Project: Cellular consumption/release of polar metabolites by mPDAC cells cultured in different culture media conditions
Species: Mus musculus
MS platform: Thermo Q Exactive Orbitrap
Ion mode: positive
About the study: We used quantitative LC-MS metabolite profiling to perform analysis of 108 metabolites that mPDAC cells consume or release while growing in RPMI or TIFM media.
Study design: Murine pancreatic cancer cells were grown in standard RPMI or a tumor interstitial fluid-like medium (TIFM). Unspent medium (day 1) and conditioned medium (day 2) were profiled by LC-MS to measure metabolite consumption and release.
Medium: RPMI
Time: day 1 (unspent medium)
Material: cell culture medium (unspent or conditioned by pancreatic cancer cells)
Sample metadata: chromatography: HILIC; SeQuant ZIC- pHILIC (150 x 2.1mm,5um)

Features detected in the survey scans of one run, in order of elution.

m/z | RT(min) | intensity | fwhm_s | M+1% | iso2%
125.920 | 14.69 | 1.5e5 | 29 | - | -
80.151 | 14.69 | 1.5e5 | 33 | - | -
98.002 | 14.69 | 1.4e5 | 15 | - | -
72.699 | 14.69 | 1.2e5 | 25 | - | -
175.058 | 14.71 | 6.1e5 | 14 | - | -
424.000 | 14.71 | 2.7e5 | 8 | - | -
203.121 | 14.71 | 2.6e5 | 25 | - | -
301.950 | 14.71 | 1.8e5 | 25 | - | -
287.219 | 14.71 | 1.8e5 | 15 | - | -
85.261 | 14.71 | 1.7e5 | 15 | - | -
115.618 | 14.71 | 1.7e5 | 26 | - | -
90.458 | 14.71 | 1.5e5 | 20 | - | -
73.610 | 14.71 | 1.5e5 | 26 | - | -
162.563 | 14.71 | 1.5e5 | 13 | - | -
102.889 | 14.71 | 1.5e5 | 14 | - | -
85.172 | 14.71 | 1.3e5 | 10 | - | -
183.144 | 14.73 | 5.3e5 | 25 | - | -
177.120 | 14.73 | 4.5e5 | 31 | - | -
159.620 | 14.73 | 3.0e5 | 24 | - | -
250.891 | 14.73 | 2.2e5 | 12 | - | -
168.139 | 14.73 | 2.2e5 | 112 | - | -
237.908 | 14.73 | 1.8e5 | 24 | - | -
165.114 | 14.73 | 1.6e5 | 19 | - | -
81.207 | 14.73 | 1.6e5 | 24 | - | -
95.061 | 14.73 | 1.4e5 | 25 | - | -
350.418 | 14.75 | 2.7e5 | 29 | - | -
256.781 | 14.75 | 2.4e5 | 13 | - | -
753.778 | 14.75 | 2.3e5 | 14 | - | -
245.196 | 14.75 | 2.1e5 | 17 | - | -
166.108 | 14.75 | 2.0e5 | 29 | - | -
391.054 | 14.75 | 1.4e5 | 8 | - | -
72.399 | 14.75 | 1.1e5 | 6 | - | -
175.096 | 14.77 | 5.2e5 | 7 | - | -
253.097 | 14.77 | 2.7e5 | 46 | - | -
415.212 | 14.77 | 1.6e5 | 25 | - | -
131.101 | 14.77 | 1.4e5 | 13 | - | -
166.960 | 14.77 | 1.3e5 | 8 | - | -
160.181 | 14.77 | 1.2e5 | 19 | - | -
159.555 | 14.79 | 2.6e5 | 7 | - | -
98.809 | 14.79 | 1.3e5 | 11 | - | -
85.197 | 14.79 | 1.2e5 | 12 | - | -
310.239 | 14.81 | 1.3e5 | 10 | - | -
175.151 | 14.83 | 3.2e5 | 17 | - | -
169.134 | 14.83 | 3.1e5 | 282 | - | -
88.799 | 14.83 | 9.1e4 | 10 | - | -
159.565 | 14.85 | 2.7e5 | 17 | - | -
73.064 | 14.85 | 1.9e5 | 5 | - | -
424.004 | 14.85 | 1.5e5 | 12 | - | -
167.028 | 14.85 | 1.5e5 | 8 | - | -
340.990 | 14.85 | 1.4e5 | 10 | - | -
85.221 | 14.85 | 9.6e4 | 8 | - | -
102.385 | 14.85 | 7.9e4 | 6 | - | -
197.017 | 14.87 | 1.8e5 | 100 | - | -
176.483 | 14.87 | 1.1e5 | 8 | - | -
90.092 | 14.87 | 1.1e5 | 6 | - | -
113.241 | 14.87 | 9.3e4 | 14 | - | -
93.455 | 14.87 | 9.2e4 | 8 | - | -
290.270 | 14.89 | 1.7e5 | 11 | - | -
469.814 | 14.89 | 1.4e5 | 13 | - | -
256.781 | 14.89 | 1.1e5 | 10 | - | -
212.140 | 14.91 | 1.9e5 | 103 | - | -
167.035 | 14.91 | 8.1e4 | 12 | - | -
102.128 | 14.91 | 8.0e4 | 10 | - | -
74.227 | 14.91 | 6.6e4 | 14 | - | -
207.125 | 14.93 | 3.0e5 | 111 | - | -
180.160 | 14.93 | 2.9e5 | 281 | - | -
159.624 | 14.93 | 1.3e5 | 19 | - | -
165.625 | 14.93 | 1.0e5 | 17 | - | -
155.739 | 14.93 | 9.4e4 | 10 | - | -
139.051 | 14.93 | 8.4e4 | 24 | - | -
159.113 | 14.93 | 8.4e4 | 8 | - | -
139.018 | 14.95 | 2.3e5 | 299 | - | -
301.951 | 14.95 | 7.4e4 | 17 | - | -
175.087 | 14.97 | 2.1e5 | 8 | - | -
98.820 | 14.97 | 7.4e4 | 13 | - | -
138.037 | 14.97 | 7.1e4 | 17 | - | -
161.096 | 14.99 | 8.2e4 | 16 | - | -
115.992 | 15.01 | 6.2e4 | 17 | - | -
84.881 | 15.01 | 5.3e4 | 8 | - | -
74.853 | 15.01 | 4.8e4 | 18 | - | -
74.540 | 15.01 | 4.5e4 | 16 | - | -
175.153 | 15.03 | 1.7e5 | 8 | - | -
424.105 | 15.03 | 1.6e5 | 8 | - | -
149.024 | 15.03 | 1.2e5 | 12 | - | -
257.170 | 15.03 | 1.1e5 | 32 | - | -
294.448 | 15.03 | 8.2e4 | 19 | - | -
865.298 | 15.03 | 6.8e4 | 12 | - | -
300.203 | 15.03 | 6.4e4 | 16 | - | -
115.975 | 15.03 | 6.3e4 | 11 | - | -
172.153 | 15.03 | 5.9e4 | 11 | - | -
98.826 | 15.03 | 5.5e4 | 6 | - | -
121.088 | 15.03 | 5.0e4 | 22 | - | -
74.242 | 15.05 | 4.6e4 | 7 | - | -
74.024 | 15.07 | 1.2e5 | 8 | - | -
181.162 | 15.07 | 1.0e5 | 11 | - | -
153.133 | 15.07 | 7.8e4 | 13 | - | -
98.829 | 15.07 | 6.1e4 | 8 | - | -
85.212 | 15.07 | 5.7e4 | 11 | - | -
85.208 | 15.07 | 5.1e4 | 12 | - | -
158.611 | 15.07 | 5.1e4 | 10 | - | -
322.911 | 15.09 | 1.1e5 | 20 | - | -
173.104 | 15.09 | 9.4e4 | 18 | - | -
179.133 | 15.09 | 7.1e4 | 16 | - | -
128.954 | 15.11 | 5.6e5 | 104 | - | -
246.243 | 15.11 | 9.6e4 | 12 | - | -
278.212 | 15.11 | 7.1e4 | 8 | - | -
115.995 | 15.11 | 4.5e4 | 14 | - | -
133.061 | 15.13 | 7.8e4 | 7 | - | -
74.079 | 15.13 | 6.4e4 | 24 | - | -
164.092 | 15.13 | 5.5e4 | 24 | - | -
74.229 | 15.13 | 4.9e4 | 6 | - | -
341.045 | 15.15 | 5.2e4 | 11 | - | -
163.076 | 15.15 | 5.1e4 | 18 | - | -
135.115 | 15.17 | 3.0e5 | 43 | - | -
277.200 | 15.17 | 2.7e5 | 362 | - | -
181.132 | 15.17 | 1.5e5 | 17 | - | -
177.127 | 15.17 | 8.2e4 | 11 | - | -
167.118 | 15.17 | 5.0e4 | 12 | - | -
98.832 | 15.17 | 4.5e4 | 11 | - | -
175.097 | 15.19 | 3.7e5 | 10 | - | -
522.872 | 15.19 | 5.3e4 | 24 | - | -
753.796 | 15.19 | 5.2e4 | 7 | - | -
182.146 | 15.19 | 4.8e4 | 14 | - | -
100.087 | 15.19 | 4.7e4 | 12 | - | -
213.160 | 15.21 | 6.7e4 | 85 | - | -
553.992 | 15.21 | 6.5e4 | 6 | - | -
159.507 | 15.23 | 6.3e4 | 11 | - | -
164.137 | 15.23 | 4.7e4 | 8 | - | -
224.338 | 15.23 | 4.7e4 | 10 | - | -
136.043 | 15.31 | 1.4e5 | 41 | - | -
175.148 | 15.31 | 6.7e4 | 24 | - | -
274.937 | 15.31 | 4.8e4 | 19 | - | -
279.160 | 15.33 | 7.5e4 | 86 | - | -
70.065 | 15.35 | 1.9e5 | 13 | - | -
234.918 | 15.35 | 8.1e4 | 28 | - | -
424.112 | 15.39 | 6.7e4 | 8 | - | -
159.567 | 15.41 | 7.6e4 | 19 | - | -
157.109 | 15.41 | 7.1e4 | 13 | - | -
638.277 | 15.41 | 6.3e4 | 8 | - | -
383.218 | 15.43 | 4.5e4 | 40 | - | -
175.112 | 15.47 | 4.1e5 | 18 | - | -
351.938 | 15.47 | 1.5e5 | 94 | - | -
138.114 | 15.47 | 1.3e5 | 77 | - | -
259.171 | 15.47 | 9.7e4 | 24 | - | -
375.938 | 15.47 | 8.2e4 | 41 | - | -
212.085 | 15.49 | 8.3e4 | 24 | - | -
638.259 | 15.49 | 5.5e4 | 22 | - | -
129.114 | 15.49 | 4.8e4 | 22 | - | -
162.097 | 15.53 | 2.3e5 | 99 | - | -
191.111 | 15.53 | 1.4e5 | 103 | - | -
337.173 | 15.55 | 3.7e5 | 92 | - | -
175.113 | 15.55 | 3.1e5 | 28 | - | -
105.043 | 15.57 | 6.2e5 | 40 | - | -
173.117 | 15.57 | 6.4e4 | 36 | - | -
158.097 | 15.57 | 6.0e4 | 67 | - | -
159.561 | 15.57 | 5.6e4 | 18 | - | -
175.143 | 15.61 | 6.6e4 | 10 | - | -
212.087 | 15.63 | 7.2e4 | 16 | - | -
144.928 | 15.65 | 6.3e4 | 35 | - | -
212.085 | 15.77 | 6.8e4 | 19 | - | -
104.067 | 15.77 | 4.9e4 | 33 | - | -
175.113 | 15.79 | 1.6e5 | 27 | - | -
325.897 | 15.83 | 4.3e4 | 22 | - | -
212.106 | 15.85 | 6.8e4 | 12 | - | -
262.889 | 15.87 | 8.0e4 | 17 | - | -
279.916 | 15.87 | 5.4e4 | 21 | - | -
257.934 | 15.89 | 2.1e5 | 19 | - | -
284.871 | 15.89 | 6.1e4 | 19 | - | -
239.150 | 15.89 | 4.7e4 | 18 | - | -
274.960 | 15.91 | 8.6e4 | 19 | - | -
337.900 | 15.93 | 6.3e4 | 16 | - | -
176.092 | 15.95 | 5.9e4 | 84 | - | -
221.017 | 15.97 | 5.5e4 | 76 | - | -
159.558 | 16.01 | 4.5e4 | 17 | - | -
212.086 | 16.13 | 6.6e4 | 22 | - | -
273.961 | 16.17 | 1.0e5 | 82 | - | -
212.086 | 16.17 | 7.2e4 | 18 | - | -
173.118 | 16.21 | 6.1e4 | 47 | - | -
139.051 | 16.23 | 5.1e4 | 7 | - | -
297.961 | 16.26 | 8.0e4 | 91 | - | -
261.122 | 16.38 | 5.2e5 | 73 | 15 | -
143.040 | 16.38 | 2.0e5 | 76 | - | -
418.894 | 16.44 | 1.0e5 | 91 | - | -
